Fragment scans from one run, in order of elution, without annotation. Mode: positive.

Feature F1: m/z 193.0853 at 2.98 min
strong (>30%): 193.0829 185.9942 183.1122 181.0230 172.0230 170.0711 168.0500 161.1539 161.0644 154.0710 151.0034 146.9953 146.0574 144.9755 144.0066 138.0511 136.0428 134.0700 129.0438 127.0418 124.0596 122.0250 116.0499 111.0328 109.9917 105.9995 101.9531 100.9899

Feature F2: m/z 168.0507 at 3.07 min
strong (>30%): 168.0474 166.1258 159.0445 155.0112 142.0654 137.0056 129.0461 128.0510 125.9875 120.9983 120.0792 117.0684 115.0534 110.9741 103.0533
medium (5-30%): 141.0628 133.0856 109.0766 107.0512

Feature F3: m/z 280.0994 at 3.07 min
strong (>30%): 280.0972
medium (5-30%): 273.1043 268.0955 265.0946 255.0387 251.0685 244.0669 236.9622 236.0257 235.0464 193.0765 178.9884 178.0312 177.0553 176.0689 169.0629 168.0491 166.0873 150.9826 145.0738 141.0486 137.0498 136.9916 124.0120 112.0291 108.0501 97.0599 91.0541

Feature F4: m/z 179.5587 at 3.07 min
strong (>30%): 177.0534 168.0501
medium (5-30%): 178.0584 171.0795 169.9957 169.0613 162.9755 160.0794 159.0441 157.9713 154.0143 150.0370 146.0318 145.0450 143.0029 141.9506 139.9894 138.0488 134.0815 132.0384 129.0709 127.9992 116.9285 113.0763 109.9909 108.0253 107.0635 101.9492

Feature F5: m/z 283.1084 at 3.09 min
strong (>30%): 281.1080 268.0825 265.0978 263.1094 262.9329 261.1192 249.1015 247.2423 245.2249 241.1439 241.0975 238.1155 237.1045 232.0889 228.2003 228.1312 228.0650 204.1273 203.0438 198.9976 195.1144 193.0820 170.0658 166.9425 161.8646 159.0412 131.0000 115.1149

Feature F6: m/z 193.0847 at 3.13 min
strong (>30%): 177.1023 149.1060
medium (5-30%): 184.0858 181.1316 178.0605 174.9923 174.0599 173.0610 172.0258 170.0736 168.0495 161.0656 154.0710 151.0550 142.0503 139.9857 136.0986 135.0925 134.0566 128.0171 125.9473 124.9799 123.0920 122.0836 121.0771 108.0750 107.0584 97.9955

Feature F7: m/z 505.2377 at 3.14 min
strong (>30%): 505.2337 331.1158 313.1073 303.1219 295.0969
medium (5-30%): 332.1207 314.1096 297.1261 296.0996 286.1136 285.1106 268.1009 267.1020 249.0906 193.1315
weak (<5%): 496.2591 495.2400 489.2581 482.9737 433.1508 415.1609 331.0763 315.1093 295.1631 295.0453 293.1056 250.0912 242.0225

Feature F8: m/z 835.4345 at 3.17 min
strong (>30%): 625.2806 433.1625 415.1496 387.1593
medium (5-30%): 642.7504 634.0463 627.2979 626.2886 491.0147 486.9352 483.8922 458.1096 435.0851 434.1646 432.1221 426.0498 416.1505 412.9495 397.1311 388.1583 369.1475 345.0126 303.1292 241.0356 221.8624 215.1289 212.0337 177.0191

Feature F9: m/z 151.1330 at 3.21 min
strong (>30%): 151.1334 135.1030 134.0977
medium (5-30%): 149.0340 136.1069 132.0021 122.0979 120.0804 110.9720 109.0392 106.0077 103.0544
weak (<5%): 148.1074 136.9264 132.0453 124.0117 119.0709

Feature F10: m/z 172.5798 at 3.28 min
strong (>30%): 170.0787 165.1377 164.0418 162.0697 162.0267 161.0688 155.0360 152.0647 151.1112 148.9814 148.1122 143.0580 142.0644 137.9646 137.0242 134.0539 130.9685 130.0291 125.0484 110.0035 100.9909
medium (5-30%): 169.9490 155.1029 152.0374 145.0162 132.0025 112.0923 112.0014

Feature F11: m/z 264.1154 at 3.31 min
strong (>30%): 264.1132 219.0918
medium (5-30%): 262.0959 252.0658 251.9237 248.0948 247.0896 241.1005 238.0325 237.0602 235.0863 223.0912 222.9367 221.0420 220.9355 220.0945 217.0978 217.0714 212.8989 211.0125 207.0867 206.0815 191.0220 136.0637 134.9517 128.9827 101.9511 99.9874

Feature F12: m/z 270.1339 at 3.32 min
strong (>30%): 268.0921 258.1369 257.1355 253.1001 248.9255 248.1286 227.1192 227.0652 212.1444 211.1349 209.0951 196.0383 193.9485 185.9806 169.0550 159.0311 148.0734 137.9319 137.0684 134.9424 124.1135 124.0116 119.0621 116.0682 108.0397 107.0841 105.0672 94.0658

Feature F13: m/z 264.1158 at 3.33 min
strong (>30%): 262.1428 262.0958 247.2328 247.0854 246.9043 246.1575 246.0670 244.1143 241.9975 237.0816 224.0822 221.9394 221.1025 220.9384 220.0972 219.8983 219.0934 218.0783 212.0748 205.0821 202.9416 190.0740 174.8957 171.1002 171.0768 166.1257 102.9119 95.0819

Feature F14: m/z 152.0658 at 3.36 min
strong (>30%): 150.1269 135.1039
medium (5-30%): 136.1093 134.0955 117.0447
weak (<5%): 150.0098 147.0750 143.0553 136.0057 134.0539 121.0859 110.9762

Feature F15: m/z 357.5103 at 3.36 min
strong (>30%): 344.6908 344.1901
medium (5-30%): 353.1948 345.1909 335.1855 313.1034 304.1261 303.1212 295.0949 286.1123 285.1096 267.1024 257.1284 249.0902 248.1302 212.0691 211.1441 183.1478 183.0812 153.0353 138.0488 137.0450
weak (<5%): 331.1150 314.1078 223.1098 193.1416 167.1567 166.1427

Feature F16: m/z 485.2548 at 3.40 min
strong (>30%): 485.2511 483.2559 211.1427
medium (5-30%): 465.2443 462.5546 453.5485 436.2649 418.2403 372.1681 362.1620 297.0676 294.9106 293.1227 291.1117 286.0916 285.1137 277.1844 273.1197 265.1319 247.1246 245.1273 238.0848 212.1461 188.0709 180.0402 168.1300 168.0423 150.0927

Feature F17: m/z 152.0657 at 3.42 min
strong (>30%): 150.1273 135.1040
medium (5-30%): 136.1061 134.0954 121.9986 120.0800 107.0738
weak (<5%): 150.1561 150.0513 134.9379 133.0855 132.0033 128.0172 118.0610 110.9741 110.0076 106.0651 92.0481 90.9724

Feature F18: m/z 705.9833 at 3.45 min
strong (>30%): 705.9821 644.0060
medium (5-30%): 693.0110 690.9797 669.0643 645.0532 645.0084 640.8245 622.3643 600.8912 582.2752 582.0399 582.0003 576.3882 538.0179 527.5080 461.9769 454.0464 424.1500 383.0815 365.0461 333.9650 331.2136 300.9874 258.3160 248.9915 244.0451 101.9471

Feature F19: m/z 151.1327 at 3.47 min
strong (>30%): 151.1320 135.1030 134.0964
medium (5-30%): 140.0034 136.1052 134.9424 132.0050 120.0980 120.0804 117.0705 116.9758 116.9306
weak (<5%): 149.1142 122.0975 115.0508 107.0717 106.0650 88.0148

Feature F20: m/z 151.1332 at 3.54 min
strong (>30%): 135.1040 134.0959
medium (5-30%): 151.1315 136.1073 136.0313 135.0234 134.9448 132.0031 121.0881 120.0818 117.0555 107.0491
weak (<5%): 132.0796 130.0657 128.0172 122.0976 119.0687 110.9762 100.9569

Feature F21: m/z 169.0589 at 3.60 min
strong (>30%): 169.0572 160.0524 151.0466 125.9852
medium (5-30%): 165.0195 160.1525 160.0945 159.0222 157.1070 156.0785 154.9839 154.0340 153.9994 149.0437 146.0751 138.0596 136.9939 136.0383 134.0124 131.0706 128.9669 122.0404 122.0162 121.0728 117.0705 110.9720 105.0693 91.0503

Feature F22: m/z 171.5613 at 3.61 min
strong (>30%): 169.0570 160.0513 151.0463
medium (5-30%): 166.1232 164.0724 161.0545 160.1132 159.0387 156.0337 150.0107 145.0690 142.0644 142.0407 139.0467 137.0950 135.0327 132.0056 130.0617 129.0546 128.0459 127.0351 125.0710 123.9740 120.0414 109.1015 103.0533 96.9599 95.0237

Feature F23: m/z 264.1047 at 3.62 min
strong (>30%): 245.1281 160.0492 120.0799
medium (5-30%): 262.1308 258.0635 249.0640 237.1277 230.0494 227.0733 223.0111 205.0907 202.0832 200.2038 199.0602 190.0549 181.0150 172.1458 169.0583 166.0875 164.0010 160.1097 151.0476 137.0731 137.0498 128.0488 125.0725 121.0881 99.0226

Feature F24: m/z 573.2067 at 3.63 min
strong (>30%): 347.0893 330.0828 329.0811 319.0945 301.0866 283.0733
medium (5-30%): 542.0278 529.1504 462.0626 455.9696 367.1176 348.0927 347.1415 339.2335 330.1719 328.2323 320.0934 305.0764 285.0323 284.0933 273.0747 267.1117 264.1057 237.0817 233.1300 211.1080 195.0255 174.0520

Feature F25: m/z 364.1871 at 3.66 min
strong (>30%): 364.1830
medium (5-30%): 362.1166 359.2671 329.9435 321.0821 317.0846 302.8790 299.0948 290.1012 278.9233 275.0977 271.0395 266.1211 265.1051 249.0574 248.1286 247.1077 232.9264 224.9112 207.0992 207.0648 199.1099 193.0820 188.9152 188.0682 173.0556 149.0340 136.0614

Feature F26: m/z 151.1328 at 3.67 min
strong (>30%): 135.1036 134.0966
medium (5-30%): 151.1300 148.1122 136.1053 134.1322 130.0064 122.0238 121.0925 120.0801 106.9894 106.0610 91.0522
weak (<5%): 149.1166 144.8748 132.0058 118.9710 116.9758 115.0530 111.0077 110.9783 90.9781

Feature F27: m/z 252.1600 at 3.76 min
strong (>30%): 252.1585
medium (5-30%): 250.1706 237.1001 234.0517 232.9386 218.1460 211.1416 210.9375 210.1182 208.9564 206.0323 205.0907 205.0537 197.1322 192.0354 191.9830 190.0738 187.0870 179.1145 170.1177 166.9939 166.9451 165.9053 164.9377 140.9281 123.0406 115.9621 115.0381

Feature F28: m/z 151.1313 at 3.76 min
strong (>30%): 135.1040 134.0973
medium (5-30%): 151.1290 136.1086 131.0000 121.0837 120.0806 116.0585 114.9655 110.9733 108.0729 105.0636 91.0522
weak (<5%): 142.0241 134.9402 131.9999 112.0080 96.0781 88.0167

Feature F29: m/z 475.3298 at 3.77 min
strong (>30%): 475.3228 245.1281
medium (5-30%): 473.4946 473.0616 461.5579 453.0532 452.5529 429.2106 403.0408 385.1411 362.1394 352.9463 343.0784 322.0672 310.2101 302.0933 301.0890 283.0663 267.1075 264.0988 234.0547 233.0657 232.0935 231.0774 229.1091 218.0520 208.0856 130.0630

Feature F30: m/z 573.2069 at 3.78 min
strong (>30%): 347.0915 329.0813 319.0970 301.0858 283.0736
medium (5-30%): 528.1910 527.1968 348.0939 330.0832 320.0969 302.0873 284.0784
weak (<5%): 573.2032 452.5480 370.1067 332.0548 331.0956 329.2416 327.2288 327.0670 323.0933 303.1193 287.0689 285.1062 285.0764 264.1055 253.0276 120.0808

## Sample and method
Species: Streptococcus sp. C150
Acquired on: maXis
Sample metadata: material: biofilm extract
Project: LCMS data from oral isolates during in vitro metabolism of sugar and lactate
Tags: oral bacteria
MassIVE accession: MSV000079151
